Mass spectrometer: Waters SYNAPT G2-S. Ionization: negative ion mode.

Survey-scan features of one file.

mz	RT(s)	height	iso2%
137.035	1013	1.2e3	-
429.153	1013	1.2e3	-
979.681	1013	1.2e3	-
341.109	1013	1.2e3	-
197.964	1013	1.1e3	-
269.213	1013	1.1e3	-
186.039	1013	1.1e3	-
291.161	1013	1.1e3	-
315.183	1013	1.0e3	-
395.246	1013	9.1e2	-
193.160	1013	8.6e2	-
409.312	1013	8.5e2	-
655.426	1013	8.4e2	-
249.187	1013	8.3e2	-
977.899	1013	8.2e2	-
337.239	1013	8.2e2	-
313.239	1013	8.1e2	-
455.252	1013	8.0e2	-
277.182	1013	7.8e2	-
343.213	1013	7.6e2	-
716.476	1013	7.4e2	-
387.115	1013	6.9e2	-
103.976	1013	6.5e2	-
371.245	1013	6.5e2	-
223.120	1013	6.3e2	-
445.148	1013	6.2e2	-
728.642	1013	5.8e2	-
378.158	1013	5.5e2	-
315.196	1013	5.4e2	-
497.335	1013	5.3e2	-
267.124	1013	5.3e2	-
154.973	1017	3.2e3	-
918.853	1017	1.4e3	-
311.186	1017	9.2e2	-
173.082	1017	6.8e2	-
964.894	1020	1.6e3	-
227.129	1020	7.9e2	-
954.862	1020	6.4e2	-
128.928	1020	6.0e2	-
209.082	1020	5.4e2	-
287.187	1020	5.0e2	-
773.492	1020	5.0e2	-
990.910	1023	1.0e3	-
237.078	1023	5.2e2	-
137.024	1026	3.1e3	-
932.869	1026	1.5e3	-
934.883	1026	1.3e3	-
229.090	1026	9.5e2	-
295.228	1026	8.7e2	-
89.024	1026	8.5e2	-
233.155	1026	8.1e2	-
230.097	1026	7.8e2	-
311.223	1026	7.8e2	-
958.882	1026	7.2e2	-
180.114	1026	6.2e2	-
162.020	1026	5.8e2	-
319.229	1026	5.3e2	-
113.926	1026	5.0e2	-
919.714	1029	6.6e3	-
200.964	1029	1.8e3	-
873.708	1029	1.6e3	-
978.906	1029	1.4e3	-
976.895	1029	1.4e3	-
1004.926	1029	1.1e3	-
249.151	1029	1.0e3	-
981.683	1029	6.3e2	-
239.068	1029	5.8e2	-
297.170	1029	5.4e2	-
947.887	1033	1.2e3	-
351.220	1033	7.6e2	-
405.268	1033	5.4e2	-
910.688	1033	5.1e2	-
992.922	1036	1.0e3	-
180.991	1036	7.9e2	-
946.886	1036	7.0e2	-
911.684	1036	5.5e2	-
341.194	1036	5.5e2	-
960.900	1039	1.2e3	-
202.030	1039	6.8e2	-
1018.942	1039	6.8e2	-
1008.917	1039	5.6e2	-
223.099	1039	5.0e2	-
1059.835	1042	1.5e3	-
267.159	1042	6.9e2	-
225.150	1042	5.4e2	-
307.157	1046	1.1e3	-
974.915	1046	8.7e2	-
1032.957	1046	7.6e2	-
612.314	1046	5.2e2	-
1020.956	1049	8.7e2	-
270.209	1049	7.2e2	-
1010.919	1049	5.0e2	-
988.798	1052	1.8e3	-
263.166	1052	8.3e2	-
180.996	1052	6.5e2	-
1046.973	1052	6.4e2	-
988.932	1055	9.7e2	-
878.669	1055	9.2e2	-
367.359	1055	7.2e2	-
297.021	1055	7.0e2	-
950.678	1055	7.0e2	-
1022.931	1055	6.5e2	-
197.155	1055	5.6e2	-
1024.941	1055	5.3e2	-
1050.962	1058	5.2e2	-
159.976	1061	1.7e3	-
1060.987	1061	7.5e2	-
239.065	1061	6.5e2	-
795.598	1061	5.5e2	-
1075.003	1064	5.5e2	-
275.166	1064	5.4e2	-
940.649	1068	1.0e3	-
156.981	1068	7.8e2	-
397.160	1068	6.4e2	-
1060.837	1071	1.4e3	29
1063.001	1071	1.2e3	-
229.145	1071	5.7e2	-
295.177	1071	5.6e2	-
195.026	1071	5.6e2	-
294.951	1075	6.5e3	-
1048.994	1075	7.5e2	-
1077.018	1075	7.5e2	-
230.987	1075	6.9e2	-
1101.883	1078	2.6e3	-
838.486	1078	2.1e3	-
216.046	1078	5.0e2	-
533.386	1081	5.6e2	-
792.496	1081	5.3e2	-
517.196	1081	5.2e2	-
158.976	1084	1.1e4	-
950.683	1084	7.6e2	-
477.326	1084	5.0e2	-
1060.839	1087	9.1e2	-
340.940	1087	8.5e2	-
395.390	1087	6.2e2	-
198.967	1090	5.7e2	-
441.204	1090	5.2e2	-
121.029	1093	6.8e2	-
1104.886	1093	6.0e2	-
119.947	1096	7.1e2	-
168.030	1096	6.6e2	-
186.113	1100	7.2e2	-
207.103	1100	6.0e2	-
315.254	1100	5.5e2	-
219.103	1104	9.8e2	-
323.108	1104	5.9e2	-
250.962	1107	1.0e3	-
151.040	1107	5.6e2	-
280.919	1107	5.2e2	-
250.146	1110	1.1e3	-
227.165	1110	7.8e2	-
194.083	1110	6.6e2	-
270.208	1110	6.6e2	-
220.966	1110	6.0e2	-
289.143	1113	1.1e3	-
94.925	1113	7.7e2	-
637.592	1113	6.0e2	-
196.966	1113	5.0e2	-
265.149	1116	1.2e4	-
241.145	1116	9.0e2	-
193.088	1116	5.4e2	-
103.976	1116	5.0e2	-
134.894	1119	2.1e3	-
218.874	1119	7.6e2	-
194.048	1119	7.1e2	-
267.197	1119	6.6e2	-
207.069	1119	5.9e2	-
293.212	1119	5.2e2	-
143.988	1119	5.0e2	-
116.921	1122	1.0e3	-
157.901	1122	5.9e2	-
219.176	1125	1.3e3	-
267.145	1125	7.8e2	-
142.980	1125	7.6e2	-
335.189	1125	5.7e2	-
200.859	1125	5.4e2	-
139.007	1128	5.9e3	-
179.071	1128	9.9e2	-
220.871	1128	6.6e2	-
295.185	1128	5.8e2	-
96.960	1133	1.4e3	-
216.936	1133	6.3e2	-
135.895	1133	5.3e2	-
344.963	1133	5.1e2	-
243.180	1133	5.1e2	-
333.136	1136	1.2e3	-
128.035	1136	1.1e3	-
950.678	1136	8.6e2	-
465.306	1139	2.5e3	-
279.163	1139	1.1e3	-
195.066	1139	9.7e2	-
791.494	1139	9.4e2	-
222.841	1139	7.2e2	-
272.231	1139	6.4e2	-
311.186	1139	6.3e2	-
228.903	1142	1.8e3	-
207.139	1142	1.2e3	-
180.990	1142	8.1e2	-
212.911	1142	7.9e2	-
146.984	1142	6.1e2	-
